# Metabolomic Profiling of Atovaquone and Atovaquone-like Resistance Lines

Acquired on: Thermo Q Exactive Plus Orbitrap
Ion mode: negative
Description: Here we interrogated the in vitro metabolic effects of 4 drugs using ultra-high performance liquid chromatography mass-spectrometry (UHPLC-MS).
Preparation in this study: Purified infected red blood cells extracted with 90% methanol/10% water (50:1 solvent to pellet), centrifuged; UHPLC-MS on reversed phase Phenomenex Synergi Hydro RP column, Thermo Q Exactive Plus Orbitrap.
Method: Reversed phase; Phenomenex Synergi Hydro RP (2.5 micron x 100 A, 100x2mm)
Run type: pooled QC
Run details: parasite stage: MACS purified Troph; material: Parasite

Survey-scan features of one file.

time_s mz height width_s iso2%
230 311.086 8.3e5 10 -
248 141.017 1.0e7 29 1
248 217.003 3.3e6 26 1
258 214.033 1.5e6 25 -
263 137.040 1.1e7 12 1
263 114.020 9.4e5 13 -
264 132.030 9.8e7 12 1
266 115.004 2.4e6 13 1
266 287.050 5.9e6 12 1
266 88.040 2.4e6 12 -
266 292.060 1.3e6 12 -
276 171.041 5.2e6 11 1
276 189.052 3.6e6 11 1
278 211.034 9.3e5 11 -
287 246.073 1.9e6 11 1
287 151.061 1.7e6 107 -
287 155.002 9.6e5 148 2
310 203.067 1.3e6 15 -
315 233.078 3.0e6 12 1
335 290.099 1.1e6 14 -
341 272.089 1.0e6 13 -
343 333.059 9.0e5 8 2
344 249.978 1.2e6 149 -
348 241.012 6.1e6 8 2
348 258.038 2.4e6 8 -
353 164.072 3.7e7 9 -
353 246.075 2.6e6 11 1
353 351.133 1.1e6 6 2
353 260.059 7.7e5 10 4
358 179.056 1.3e6 8 1
360 425.081 1.6e6 7 8
360 547.121 1.2e6 22 4
361 195.051 1.1e7 10 1
364 135.030 1.1e6 8 1
370 247.093 1.4e6 8 2
372 267.073 3.5e6 7 -
381 232.975 8.5e5 109 -
397 445.053 1.6e7 9 2
397 467.035 1.6e6 9 2
398 245.043 1.1e6 13 -
406 211.001 1.1e6 13 4
406 269.075 8.6e5 21 -
409 141.017 1.1e7 146 -
409 217.003 4.2e6 145 -
411 121.029 9.1e5 161 -
412 383.114 6.6e6 5 4
416 231.098 2.4e6 7 -
417 247.093 9.7e6 27 -
417 178.973 2.7e6 7 1
417 174.947 9.8e5 21 -
418 216.928 1.9e6 7 -
420 345.070 4.9e6 8 2
420 314.905 1.6e6 8 -
420 443.047 1.2e6 6 -
421 412.882 2.1e6 8 -
421 196.894 1.2e6 5 -
421 510.859 9.0e5 7 -
426 96.960 1.3e6 2 -
426 87.045 8.6e6 90 -
427 96.959 1.0e6 2 -
428 245.043 2.7e6 9 -
428 96.979 1.5e6 4 -
428 158.925 1.2e6 14 -
430 96.969 5.1e8 12 1
430 194.946 3.1e8 14 2
430 292.923 1.3e8 15 -
430 176.936 7.6e7 14 1
430 390.900 2.8e7 17 -
430 488.877 8.6e6 17 4
430 586.854 4.2e6 16 -
430 140.976 2.4e6 22 -
430 684.831 1.6e6 15 -
430 156.991 1.3e6 8 -
431 96.959 1.8e6 2 -
432 96.979 1.6e6 4 -
432 294.927 3.2e6 16 -
432 156.991 1.2e6 4 -
433 96.979 1.8e6 2 -
433 96.960 1.4e6 3 -
433 392.905 9.2e5 17 -
434 96.959 1.6e6 2 -
435 96.976 1.3e6 13 -
435 194.918 8.1e5 2 -
437 96.960 8.9e5 4 -
440 356.999 1.4e7 4 2
440 454.976 5.4e6 4 3
440 552.953 1.2e6 4 3
440 429.058 9.5e5 6 -
440 259.022 1.9e7 6 -
440 196.895 1.3e6 5 -
440 519.052 8.7e5 4 4
440 130.944 8.1e5 6 -
442 142.972 1.7e6 4 -
442 144.968 1.0e6 4 -
442 110.976 9.8e5 10 -
442 208.952 8.7e5 8 -
442 140.986 1.7e6 10 -
442 151.061 1.0e6 18 -
442 289.213 8.4e5 7 -
443 178.973 2.8e6 6 -
443 216.928 1.8e6 6 -
443 89.024 1.2e6 5 -
444 141.017 6.8e6 7 1
444 103.040 2.3e6 4 -
444 119.035 8.6e5 7 11
445 217.003 1.3e6 8 -
445 321.231 9.4e5 4 31
445 304.115 1.7e6 6 -
446 122.976 9.9e5 10 -
447 132.946 7.1e6 8 -
447 134.895 3.3e6 5 -
447 134.943 2.5e6 8 -
447 154.928 1.5e6 10 -
447 136.892 1.0e6 5 -
448 197.808 4.7e6 5 47
448 195.811 3.8e6 5 -
448 387.010 8.2e5 5 -
448 326.065 8.1e5 5 33
449 289.033 3.0e6 7 2
450 204.092 8.6e5 22 -
451 229.012 4.0e6 7 1
451 177.040 8.6e5 11 -
451 200.098 7.4e6 22 66
453 325.115 1.7e6 7 -
455 146.046 1.4e7 5 1
455 147.049 7.8e5 5 -
458 256.160 1.2e7 12 68
458 260.154 1.4e6 12 -
461 92.928 9.2e5 32 -
461 125.001 3.0e6 7 37
462 90.027 3.6e6 9 -
463 157.025 3.2e7 6 1
463 113.036 5.1e6 6 -
463 233.078 3.6e6 7 1
463 89.024 1.1e8 9 1
463 171.006 2.8e7 8 1
463 329.039 1.5e6 6 3
464 343.020 1.2e6 6 -
464 206.983 9.0e5 8 -
464 187.042 8.0e5 9 -
464 203.067 1.8e6 6 1
464 268.983 1.6e6 8 3
465 228.965 8.6e5 8 32
466 155.002 1.5e6 20 -
467 137.023 2.1e6 7 -
467 371.051 1.5e6 4 -
467 297.014 8.2e5 5 -
467 199.038 1.7e7 6 3
467 399.082 8.2e5 4 -
468 146.983 1.2e6 18 35
470 115.021 1.2e6 8 -
470 135.027 1.1e6 8 -
470 144.030 5.7e6 6 1
470 126.020 2.0e6 6 9
471 128.035 6.5e7 6 1
471 164.012 2.8e6 5 34
471 226.012 7.8e5 5 -
476 325.115 8.3e5 8 -
479 229.012 5.0e6 16 -
479 171.027 1.4e6 33 -
479 321.231 8.9e5 22 30
482 110.985 3.2e6 7 1
482 211.001 1.2e6 8 -
482 334.033 3.1e6 8 2
483 249.055 1.6e6 7 5
483 185.043 1.0e6 5 -
483 203.083 4.6e6 6 1
488 159.103 1.0e6 58 -
490 178.973 1.2e6 24 -
490 116.972 1.2e6 28 -
493 247.093 5.4e6 7 1
493 223.020 1.4e6 21 -
494 127.001 2.0e6 22 -
497 259.022 9.4e5 17 -
498 217.083 2.0e6 7 -
499 404.053 1.5e6 9 4
499 635.142 8.3e5 8 -
500 306.076 8.7e7 8 4
500 613.160 5.4e6 6 7
503 328.058 4.2e6 12 -
507 160.061 1.2e6 7 -
508 103.040 6.9e6 42 -
511 141.017 2.4e7 54 -
511 185.043 2.1e6 19 -
511 194.095 1.7e6 20 -
511 178.973 1.2e6 19 -
511 121.029 1.1e6 89 -
514 184.002 2.2e6 19 -
517 223.020 1.6e6 18 -
522 188.018 9.5e5 12 -
525 146.966 9.4e6 7 1
525 124.984 3.5e6 6 -
525 143.991 3.3e6 11 1
525 219.977 8.1e5 9 -
530 130.051 2.7e6 7 -
533 155.010 1.6e6 7 -
536 185.043 2.0e6 27 -
536 308.125 1.5e6 9 -
541 194.095 1.2e6 26 -
546 116.929 9.5e5 29 -
549 87.009 8.5e6 10 1
549 169.012 2.6e6 11 -
549 249.055 2.5e6 9 6
555 168.991 1.7e6 18 1
559 662.102 2.4e7 9 5
559 662.603 2.6e6 8 -
559 540.053 1.8e6 9 3
570 158.119 2.1e6 42 -
570 151.061 1.1e6 107 -
571 185.043 1.7e6 102 -
571 127.001 1.7e6 9 -
571 223.020 1.4e6 103 1
571 194.095 8.3e5 10 31
616 245.114 1.1e6 8 -
625 323.029 3.4e6 7 2
632 214.181 1.6e7 56 1
632 296.184 1.5e6 58 -
643 362.051 2.5e6 7 1
645 347.040 7.1e6 7 2
663 171.066 8.7e5 6 -
663 117.056 1.5e6 7 -
664 116.929 1.1e6 84 -
667 317.058 2.0e7 5 4
667 339.040 2.3e6 5 5
668 158.025 2.2e6 5 -
669 261.038 5.6e6 5 2
669 346.056 4.1e6 7 1
669 259.022 1.6e6 7 -
670 248.033 1.2e6 6 -
671 117.019 4.5e7 5 1
671 483.185 4.5e6 5 2
671 199.023 1.4e6 6 -
671 257.028 8.1e5 4 -
673 214.988 9.2e5 5 -
675 217.003 1.3e7 16 1
675 129.056 9.5e5 7 -
677 202.988 1.2e6 15 -
677 234.976 8.3e5 18 38
678 299.006 1.6e6 18 2
678 122.025 9.0e5 6 -
680 159.066 8.9e5 7 -
686 372.142 1.4e6 7 -
689 245.034 2.1e6 56 -
689 233.103 9.4e5 32 -
699 121.030 2.0e6 10 -
699 488.237 1.8e6 7 3
718 197.080 1.0e6 44 -
718 332.147 1.4e6 7 2
720 474.236 1.0e6 7 -
721 131.035 9.9e5 12 -
723 246.171 1.3e6 37 -
726 261.073 8.3e5 11 -
726 218.140 5.5e6 52 -
726 169.048 5.1e6 47 -
726 172.098 1.3e6 51 -
726 247.057 8.5e5 7 -
730 275.089 1.8e6 5 1
730 346.126 8.4e5 6 -
731 257.039 2.4e6 14 -
734 175.036 2.1e8 9 1
734 132.030 4.8e7 9 1
734 351.080 2.7e7 7 2
734 373.061 4.1e6 9 2
734 158.009 2.3e6 9 -
734 133.033 1.8e6 9 -
734 176.033 1.1e6 9 -
734 114.020 9.9e5 9 -
735 274.961 1.2e6 9 3
738 147.030 8.3e5 14 -
740 138.056 3.3e6 6 -
743 247.057 3.6e6 6 1
743 200.166 1.3e6 8 -
743 191.092 9.7e5 11 -
743 158.119 9.1e5 12 -
750 115.004 1.5e7 8 1
750 133.014 1.1e8 7 1
750 289.018 1.4e6 5 2
751 215.017 1.9e6 9 -
755 147.030 1.6e6 7 -
755 145.051 1.6e6 8 -
759 141.017 9.3e6 33 1
759 217.003 3.4e6 23 -
759 169.048 3.1e6 21 -
759 233.103 1.1e6 8 -
767 214.181 9.3e6 20 -
767 528.268 4.7e6 7 4
767 117.056 1.0e6 17 -
767 245.034 9.0e5 18 -
769 145.087 4.6e6 14 -
769 258.207 1.2e6 14 -
770 275.088 3.5e6 6 2
771 188.056 2.8e6 5 1
771 112.986 1.4e6 13 -
772 261.073 2.2e7 6 -
772 231.062 4.5e6 6 1
772 245.078 2.7e6 6 1
775 611.145 4.3e7 8 7
775 305.069 9.0e6 8 -
777 259.130 4.0e6 6 2
777 633.126 1.5e6 12 3
779 145.014 1.4e7 6 1
779 554.123 1.2e6 7 3
780 129.019 2.6e6 7 -
780 232.046 2.2e6 6 1
780 218.067 1.6e6 6 2
782 338.067 2.3e6 7 4
783 228.197 3.0e6 11 -
783 173.082 1.5e6 11 -
785 354.062 1.9e6 6 4
785 145.050 1.2e6 12 -
787 191.093 3.2e6 10 -
788 190.054 2.0e6 5 5
788 161.082 1.2e6 10 -
789 169.048 3.4e6 24 -
789 245.034 9.9e5 26 -
796 382.101 9.8e5 7 -
799 402.011 1.2e6 7 2
799 230.176 1.4e6 19 -
800 143.071 1.1e6 24 -
801 271.119 1.1e6 7 -
803 231.015 8.0e5 4 -
803 275.017 7.7e6 8 2
803 115.004 3.2e6 5 1
804 604.070 1.7e6 6 -
804 587.030 9.0e5 6 4
806 565.048 1.8e7 6 4
806 297.134 3.1e6 7 -
806 357.156 1.8e6 7 -
806 191.020 1.3e7 11 1
808 246.062 1.4e7 6 1
808 606.074 9.7e6 6 4
808 131.071 1.5e6 11 -
808 399.010 1.4e6 6 3
810 184.986 1.7e7 7 2
810 368.999 1.8e6 8 -
810 370.979 1.8e6 5 2
810 274.981 9.3e5 5 -
810 338.989 1.1e7 8 3
811 290.968 9.4e5 6 -
814 742.069 1.1e7 7 5
816 232.046 4.5e6 6 2
816 201.077 1.0e6 7 -
817 115.040 1.6e6 8 -
817 320.978 1.1e6 6 -
817 663.087 8.7e5 5 4
818 168.991 1.7e6 7 -
819 402.995 3.6e6 6 2
820 442.017 2.2e6 6 2
821 266.958 1.0e6 4 -
822 246.062 2.9e7 6 1
822 344.029 2.5e6 5 4
822 228.051 8.2e5 6 -
822 298.070 1.2e7 6 1
823 194.927 1.0e7 5 9
823 396.037 3.2e6 5 4
824 216.909 1.2e6 6 -
824 173.009 1.1e6 6 -
824 381.072 7.7e5 6 -
825 173.082 6.0e6 12 1
826 264.942 3.1e6 5 5
827 166.975 3.3e6 5 1
828 214.181 1.1e7 16 1
828 155.071 7.6e6 14 1
828 111.082 1.4e6 10 -
828 154.966 1.0e6 5 -
828 158.119 9.5e5 31 -
828 171.066 8.6e5 8 -
832 175.097 8.8e6 8 -
833 161.082 1.4e6 8 -
836 304.079 1.3e6 6 -
836 276.988 1.4e7 5 2
836 303.083 1.3e6 7 11
838 145.087 3.8e7 10 1
838 426.022 2.4e7 8 2
838 853.052 8.7e5 5 6
838 448.004 7.9e5 9 -
840 143.035 9.3e6 6 1
840 227.090 1.2e6 14 -
845 303.083 1.2e6 7 -
848 305.045 5.3e6 7 4
848 422.088 2.5e6 7 4
848 355.260 8.2e5 10 -
849 286.239 7.9e6 9 1
855 169.048 1.9e6 31 -
855 127.076 1.4e6 28 -
856 111.082 1.4e6 8 -
858 172.098 9.4e5 17 -
861 341.039 1.0e6 6 -
863 443.229 1.4e6 6 -
864 357.156 3.6e7 6 2
864 297.134 1.9e7 6 1
864 343.140 2.4e6 6 1
864 121.029 1.8e6 8 -
864 385.187 1.6e6 6 2
865 305.045 1.3e7 6 4
865 208.134 1.7e6 9 -
865 171.066 9.4e5 9 -
868 129.056 8.1e5 7 -
871 241.106 4.3e6 12 -
871 341.195 3.7e6 7 1
